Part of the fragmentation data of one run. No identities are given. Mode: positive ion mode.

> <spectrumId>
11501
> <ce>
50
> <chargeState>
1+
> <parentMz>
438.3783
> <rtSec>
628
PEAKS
52.5944	90
59.6413	91
78.3417	84
170.3672	85
270.5457	79
272.0584	82
329.7326	100
362.8165	83
//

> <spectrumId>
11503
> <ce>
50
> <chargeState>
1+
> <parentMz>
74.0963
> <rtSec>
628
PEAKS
46.0651	10
74.0964	100
//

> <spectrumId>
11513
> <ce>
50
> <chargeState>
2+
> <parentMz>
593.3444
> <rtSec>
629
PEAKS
158.7234	88
185.1644	100
186.1206	78
188.5929	86
480.1447	94
1173.7535	82
//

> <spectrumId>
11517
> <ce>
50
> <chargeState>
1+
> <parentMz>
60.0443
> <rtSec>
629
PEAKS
42.0337	3
43.0178	35
60.0443	100
//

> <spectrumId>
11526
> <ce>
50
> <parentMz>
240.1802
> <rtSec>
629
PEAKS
67.9882	89
84.9849	100
104.9820	91
//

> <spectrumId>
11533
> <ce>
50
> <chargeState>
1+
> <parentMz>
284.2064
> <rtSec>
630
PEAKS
50.9758	100
52.7061	91
65.8871	81
177.8043	98
//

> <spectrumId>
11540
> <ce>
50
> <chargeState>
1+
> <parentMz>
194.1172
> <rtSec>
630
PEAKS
58.0652	33
71.0969	6
107.0494	20
135.0439	100
194.1171	42
//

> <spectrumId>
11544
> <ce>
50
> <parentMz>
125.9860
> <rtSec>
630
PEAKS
42.0486	36
59.3127	34
84.4707	42
108.0448	100
//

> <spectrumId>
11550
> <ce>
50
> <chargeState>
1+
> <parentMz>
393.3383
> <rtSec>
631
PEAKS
89.0054	92
105.0133	100
296.7289	99
320.8103	92
//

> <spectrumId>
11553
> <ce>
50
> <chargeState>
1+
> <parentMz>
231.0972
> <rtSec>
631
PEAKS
70.0651	100
231.0980	7
//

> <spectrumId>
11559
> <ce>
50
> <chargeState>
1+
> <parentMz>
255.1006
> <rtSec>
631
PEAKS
98.0841	41
113.0862	40
147.1149	50
152.1803	41
154.0289	37
157.1337	90
164.9916	36
207.0795	100
208.8208	42
255.0989	86
//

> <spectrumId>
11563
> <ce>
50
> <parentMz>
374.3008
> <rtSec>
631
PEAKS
88.2313	78
88.3262	77
98.6833	80
107.4591	80
118.4344	93
135.6219	75
166.2598	82
171.3783	87
195.6477	100
//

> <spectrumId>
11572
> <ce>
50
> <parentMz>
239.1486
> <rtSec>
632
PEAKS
70.0653	48
88.0759	57
89.0598	100
131.1184	87
152.0370	37
//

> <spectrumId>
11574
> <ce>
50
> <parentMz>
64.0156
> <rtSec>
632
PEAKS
43.3763	97
53.5367	100
//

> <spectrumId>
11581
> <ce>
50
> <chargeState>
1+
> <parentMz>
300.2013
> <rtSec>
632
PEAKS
53.9190	83
71.7251	90
89.0599	100
92.6474	91
//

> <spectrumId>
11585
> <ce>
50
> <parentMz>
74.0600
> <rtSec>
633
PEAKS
46.0651	100
//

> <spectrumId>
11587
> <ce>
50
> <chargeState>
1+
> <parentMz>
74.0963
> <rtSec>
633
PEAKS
46.0651	11
74.0964	100
//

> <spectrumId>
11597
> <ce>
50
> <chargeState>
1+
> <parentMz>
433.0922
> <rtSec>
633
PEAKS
65.9039	94
90.0741	95
212.2594	99
385.6679	100
//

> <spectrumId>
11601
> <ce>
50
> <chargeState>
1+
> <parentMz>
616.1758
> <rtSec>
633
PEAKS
391.4314	18
497.1429	53
498.1523	84
557.1655	74
616.1741	100
//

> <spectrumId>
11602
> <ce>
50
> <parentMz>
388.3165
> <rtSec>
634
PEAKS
59.0604	90
68.1635	76
79.6623	81
174.9362	100
//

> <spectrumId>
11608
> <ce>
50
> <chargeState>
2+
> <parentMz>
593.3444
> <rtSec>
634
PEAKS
129.1007	89
130.0082	90
162.9495	92
284.3272	89
356.7760	90
373.1437	87
458.3971	89
483.4420	89
568.0265	98
708.4418	89
823.0610	100
998.6271	94
1075.9854	89
1169.1766	97
//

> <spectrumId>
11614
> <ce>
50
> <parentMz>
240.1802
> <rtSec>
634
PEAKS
59.3406	95
67.5170	92
136.3796	93
227.8445	100
//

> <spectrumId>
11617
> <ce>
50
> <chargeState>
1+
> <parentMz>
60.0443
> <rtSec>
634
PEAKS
42.0337	1
42.4960	1
43.0178	33
60.0443	100
//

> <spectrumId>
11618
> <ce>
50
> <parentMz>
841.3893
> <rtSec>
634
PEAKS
418.0545	95
448.4390	100
502.1619	97
//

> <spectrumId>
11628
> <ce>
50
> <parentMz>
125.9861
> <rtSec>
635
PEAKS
43.5815	49
48.1255	49
108.0444	100
//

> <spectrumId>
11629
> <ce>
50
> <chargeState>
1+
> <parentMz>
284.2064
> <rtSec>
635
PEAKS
71.9439	76
91.8651	84
144.3274	81
147.7020	87
225.9670	100
//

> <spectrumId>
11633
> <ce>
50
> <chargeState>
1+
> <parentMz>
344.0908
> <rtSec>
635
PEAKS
65.0666	21
79.0866	21
89.0597	22
241.0666	27
326.0813	24
344.0899	100
//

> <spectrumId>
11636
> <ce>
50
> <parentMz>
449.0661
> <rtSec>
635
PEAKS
80.8255	100
95.6197	91
125.2777	82
132.3310	99
166.9637	99
377.6758	87
//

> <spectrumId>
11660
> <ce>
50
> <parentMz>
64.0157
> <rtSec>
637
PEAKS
41.6032	74
48.7457	100
52.0541	91
//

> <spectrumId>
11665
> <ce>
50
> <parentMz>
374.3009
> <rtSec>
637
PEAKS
58.9947	71
65.9223	71
70.0016	75
76.0178	75
109.1180	71
134.8871	69
167.9221	74
225.7957	74
228.7400	71
250.1111	72
257.0297	75
300.0695	71
306.9524	73
310.1263	100
//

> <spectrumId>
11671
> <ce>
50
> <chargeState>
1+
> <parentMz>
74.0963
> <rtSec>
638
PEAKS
46.0651	11
74.0964	100
//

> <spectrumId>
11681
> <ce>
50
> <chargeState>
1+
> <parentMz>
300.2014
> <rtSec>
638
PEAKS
53.7951	98
59.6158	81
117.4352	100
233.9430	88
//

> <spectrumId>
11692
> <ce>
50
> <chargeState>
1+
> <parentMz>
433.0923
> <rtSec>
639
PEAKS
81.9308	40
248.8200	35
264.2624	33
307.1263	35
320.1007	31
365.1070	100
//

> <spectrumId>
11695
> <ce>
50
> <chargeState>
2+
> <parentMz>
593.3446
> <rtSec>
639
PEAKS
131.1015	96
138.8224	76
149.9370	100
152.2384	96
//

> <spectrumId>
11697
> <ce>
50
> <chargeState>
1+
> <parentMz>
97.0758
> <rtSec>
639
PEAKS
43.9550	8
97.0761	100
//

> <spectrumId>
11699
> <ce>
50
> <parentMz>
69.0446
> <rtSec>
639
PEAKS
48.8787	10
52.4566	11
69.0447	100
//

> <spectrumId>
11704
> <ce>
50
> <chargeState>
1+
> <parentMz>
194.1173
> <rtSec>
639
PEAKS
58.0651	27
107.0492	16
135.0441	100
162.0003	7
194.1175	52
//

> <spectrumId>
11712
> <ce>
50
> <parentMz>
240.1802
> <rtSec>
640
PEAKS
50.5323	83
68.9587	76
72.2698	89
92.3283	100
112.2765	94
132.7639	94
180.5741	94
//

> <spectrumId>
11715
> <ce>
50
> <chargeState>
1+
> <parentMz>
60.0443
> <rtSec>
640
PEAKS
42.0337	2
42.0638	1
43.0178	37
54.9805	1
60.0443	100
//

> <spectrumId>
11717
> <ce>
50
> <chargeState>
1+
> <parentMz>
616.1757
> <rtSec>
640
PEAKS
120.8801	25
144.1314	22
443.8773	25
497.1460	53
498.1500	100
557.1650	63
616.1793	99
//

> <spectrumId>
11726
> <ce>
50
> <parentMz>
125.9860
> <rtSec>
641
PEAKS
64.0661	67
92.9591	73
108.0446	100
//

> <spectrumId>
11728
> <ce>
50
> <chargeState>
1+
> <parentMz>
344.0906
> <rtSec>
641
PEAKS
58.8706	39
78.3873	31
118.4221	40
134.7053	31
138.5797	30
145.6493	29
326.0814	49
344.0914	100
//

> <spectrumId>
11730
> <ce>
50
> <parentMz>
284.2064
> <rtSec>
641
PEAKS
60.8690	92
72.3420	100
83.2610	85
100.1056	89
150.0575	94
//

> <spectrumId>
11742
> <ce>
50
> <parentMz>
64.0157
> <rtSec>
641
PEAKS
49.1208	97
57.6891	100
//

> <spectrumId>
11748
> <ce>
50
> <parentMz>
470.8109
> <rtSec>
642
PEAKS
73.1868	94
81.3448	98
82.2910	92
101.2606	100
221.1436	99
460.7550	97
//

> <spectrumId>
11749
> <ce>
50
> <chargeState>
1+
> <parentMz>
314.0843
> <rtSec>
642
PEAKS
59.2981	100
76.0056	81
108.3884	96
135.3666	80
188.9642	81
216.8755	83
//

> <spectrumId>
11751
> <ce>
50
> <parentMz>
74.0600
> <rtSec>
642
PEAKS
46.0651	100
//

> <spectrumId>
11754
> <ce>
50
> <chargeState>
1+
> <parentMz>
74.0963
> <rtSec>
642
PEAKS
46.0651	11
74.0964	100
//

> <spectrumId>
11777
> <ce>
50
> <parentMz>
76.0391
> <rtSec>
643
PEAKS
45.5675	92
58.0653	100
66.1731	67
68.3924	74
72.4245	74
//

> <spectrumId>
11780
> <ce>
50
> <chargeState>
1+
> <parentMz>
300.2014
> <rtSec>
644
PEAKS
54.3216	62
68.9560	51
71.5916	55
76.2160	56
89.0597	100
95.1959	61
153.9738	50
154.4105	56
//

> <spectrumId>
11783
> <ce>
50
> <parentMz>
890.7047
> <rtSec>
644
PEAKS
405.3175	77
429.7692	96
450.2408	74
451.2610	84
475.1099	79
478.0471	79
538.0452	82
595.4587	80
620.8823	80
724.0605	100
778.2598	86
794.6059	74
799.7280	100
834.9084	79
//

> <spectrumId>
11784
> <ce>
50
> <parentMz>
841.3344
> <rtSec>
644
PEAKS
467.6468	100
//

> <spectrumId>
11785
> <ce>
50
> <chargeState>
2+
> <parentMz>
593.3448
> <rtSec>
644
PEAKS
144.4755	86
194.4180	88
242.7183	87
290.3764	91
415.9460	100
456.2002	86
479.3506	88
544.5617	87
750.6563	93
842.7042	89
907.5891	86
957.7303	100
996.1804	92
1186.4933	92
//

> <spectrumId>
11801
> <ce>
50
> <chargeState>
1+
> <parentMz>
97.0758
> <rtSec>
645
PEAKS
41.2257	8
97.0758	100
//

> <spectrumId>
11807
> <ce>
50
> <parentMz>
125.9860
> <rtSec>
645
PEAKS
62.5130	48
65.2368	52
108.0446	100
//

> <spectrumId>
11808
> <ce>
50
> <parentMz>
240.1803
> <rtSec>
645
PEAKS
56.9599	85
77.3081	96
90.7872	97
125.3916	100
229.1676	91
//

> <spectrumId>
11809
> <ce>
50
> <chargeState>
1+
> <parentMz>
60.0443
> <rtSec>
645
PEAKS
42.0338	2
43.0178	41
60.0444	100
//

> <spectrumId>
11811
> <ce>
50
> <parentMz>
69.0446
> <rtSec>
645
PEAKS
46.5672	14
47.9759	10
66.4122	10
69.0446	100
//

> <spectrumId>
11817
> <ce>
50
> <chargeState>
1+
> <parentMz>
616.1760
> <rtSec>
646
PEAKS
269.1891	15
436.2832	21
497.1412	40
498.1504	52
557.1652	59
616.1737	100
//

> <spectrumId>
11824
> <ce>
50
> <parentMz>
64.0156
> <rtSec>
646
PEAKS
48.3239	84
51.7442	100
//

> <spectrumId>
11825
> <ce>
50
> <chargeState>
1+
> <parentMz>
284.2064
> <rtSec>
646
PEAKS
74.8647	96
75.8313	97
90.9620	100
98.9204	94
//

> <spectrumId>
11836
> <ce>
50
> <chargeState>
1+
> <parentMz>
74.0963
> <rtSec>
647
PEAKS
46.0650	11
74.0964	100
//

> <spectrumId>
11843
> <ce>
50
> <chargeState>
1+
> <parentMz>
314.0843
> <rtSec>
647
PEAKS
53.9063	100
59.8503	95
125.4853	98
//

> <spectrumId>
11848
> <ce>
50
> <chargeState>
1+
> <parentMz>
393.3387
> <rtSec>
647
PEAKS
50.4213	87
51.5250	78
78.0623	100
197.3419	96
220.7862	89
//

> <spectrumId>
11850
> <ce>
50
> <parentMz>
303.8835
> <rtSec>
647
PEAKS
58.0650	33
91.0541	100
212.2378	24
//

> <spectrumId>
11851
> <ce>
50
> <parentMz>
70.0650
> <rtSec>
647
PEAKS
63.9936	17
70.0651	100
//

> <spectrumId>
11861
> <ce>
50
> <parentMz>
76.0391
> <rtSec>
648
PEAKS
41.2756	88
41.9018	77
48.4634	68
56.3103	81
59.8412	78
63.6101	80
76.0394	100
//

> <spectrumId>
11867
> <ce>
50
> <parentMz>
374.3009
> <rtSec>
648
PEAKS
53.8811	82
66.5538	84
92.3213	83
109.6342	85
112.3238	100
117.2684	98
129.4929	88
245.9474	82
362.8255	85
//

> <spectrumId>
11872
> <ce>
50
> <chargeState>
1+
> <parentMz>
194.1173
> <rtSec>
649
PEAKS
58.0650	29
107.0494	18
107.8996	6
135.0441	100
194.1176	69
//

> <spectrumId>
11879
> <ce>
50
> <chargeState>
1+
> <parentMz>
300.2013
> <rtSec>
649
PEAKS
90.0455	93
120.1012	100
178.0740	97
193.7739	94
//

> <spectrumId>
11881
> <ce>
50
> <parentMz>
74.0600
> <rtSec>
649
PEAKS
46.0651	100
//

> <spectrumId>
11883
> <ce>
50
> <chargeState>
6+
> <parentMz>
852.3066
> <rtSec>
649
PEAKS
404.7375	78
405.0960	85
801.0748	78
1272.2173	89
3265.3528	100
4826.5312	95
//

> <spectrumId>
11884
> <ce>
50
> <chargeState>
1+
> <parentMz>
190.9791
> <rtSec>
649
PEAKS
62.7247	88
63.1374	86
69.7308	100
//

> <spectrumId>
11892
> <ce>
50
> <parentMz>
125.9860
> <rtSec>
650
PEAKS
42.6737	47
69.7106	49
77.5395	43
87.2182	48
89.5935	47
104.5948	46
107.6270	49
108.0449	100
//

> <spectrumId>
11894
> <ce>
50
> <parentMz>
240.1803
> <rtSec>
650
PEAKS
64.1873	100
72.8132	96
75.1492	97
//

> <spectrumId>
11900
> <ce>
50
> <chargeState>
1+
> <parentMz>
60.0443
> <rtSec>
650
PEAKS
41.3512	1
42.0337	1
43.0178	39
60.0443	100
//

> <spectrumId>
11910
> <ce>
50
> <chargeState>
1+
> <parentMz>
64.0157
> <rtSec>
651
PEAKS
43.3454	93
49.0938	100
//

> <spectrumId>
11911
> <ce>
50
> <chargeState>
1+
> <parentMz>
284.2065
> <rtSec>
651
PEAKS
55.7694	77
65.5286	100
105.4647	73
184.4353	69
197.8527	93
219.7216	71
236.1392	80
//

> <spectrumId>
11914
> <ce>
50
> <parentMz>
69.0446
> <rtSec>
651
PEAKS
40.0605	12
62.3355	11
69.0448	100
//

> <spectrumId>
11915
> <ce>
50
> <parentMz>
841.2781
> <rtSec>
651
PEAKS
606.7045	100
//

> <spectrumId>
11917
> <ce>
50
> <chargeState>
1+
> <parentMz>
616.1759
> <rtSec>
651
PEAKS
497.1509	34
498.1512	80
557.1695	48
616.1702	100
//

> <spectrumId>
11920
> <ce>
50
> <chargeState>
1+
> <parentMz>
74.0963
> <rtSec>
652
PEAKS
46.0651	11
74.0964	100
//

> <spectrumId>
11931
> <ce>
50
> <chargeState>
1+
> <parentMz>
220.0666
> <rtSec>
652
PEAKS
70.7400	82
121.4676	100
124.1526	77
203.0424	74
//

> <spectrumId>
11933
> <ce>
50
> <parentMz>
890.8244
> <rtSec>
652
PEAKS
110.0716	100
120.0814	34
149.8751	31
597.3610	29
//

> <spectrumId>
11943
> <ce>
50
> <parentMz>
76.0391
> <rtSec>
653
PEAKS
48.6829	93
57.1713	100
//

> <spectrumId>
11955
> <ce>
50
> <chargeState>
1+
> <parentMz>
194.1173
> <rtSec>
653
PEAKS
57.9714	7
58.0653	31
107.0494	28
135.0441	100
194.1174	55
//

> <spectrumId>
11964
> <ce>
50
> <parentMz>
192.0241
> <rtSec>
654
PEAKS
67.0144	68
123.1607	73
124.9896	85
174.0150	73
174.9970	73
192.0252	100
//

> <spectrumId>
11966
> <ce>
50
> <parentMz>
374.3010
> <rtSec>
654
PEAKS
70.9681	89
85.8828	86
162.1758	95
182.9682	100
209.8382	84
//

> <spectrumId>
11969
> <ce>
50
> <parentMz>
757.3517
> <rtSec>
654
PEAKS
158.9265	99
204.1580	91
452.3945	95
482.5578	100
559.1674	92
569.4103	94
//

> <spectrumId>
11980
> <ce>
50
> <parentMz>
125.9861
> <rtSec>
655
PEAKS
46.5693	38
58.2121	45
98.1393	42
108.0445	100
118.9214	38
//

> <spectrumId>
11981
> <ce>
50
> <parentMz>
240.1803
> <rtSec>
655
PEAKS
55.4478	95
72.9819	97
114.9541	88
118.6105	100
//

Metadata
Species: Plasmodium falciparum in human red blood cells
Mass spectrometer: Thermo Orbitrap Exploris 240
Treatment: vehicle (DMSO)
Health: infected
Time: 8 h
Material: red blood cells
Strain: PfD7-GFP
Sample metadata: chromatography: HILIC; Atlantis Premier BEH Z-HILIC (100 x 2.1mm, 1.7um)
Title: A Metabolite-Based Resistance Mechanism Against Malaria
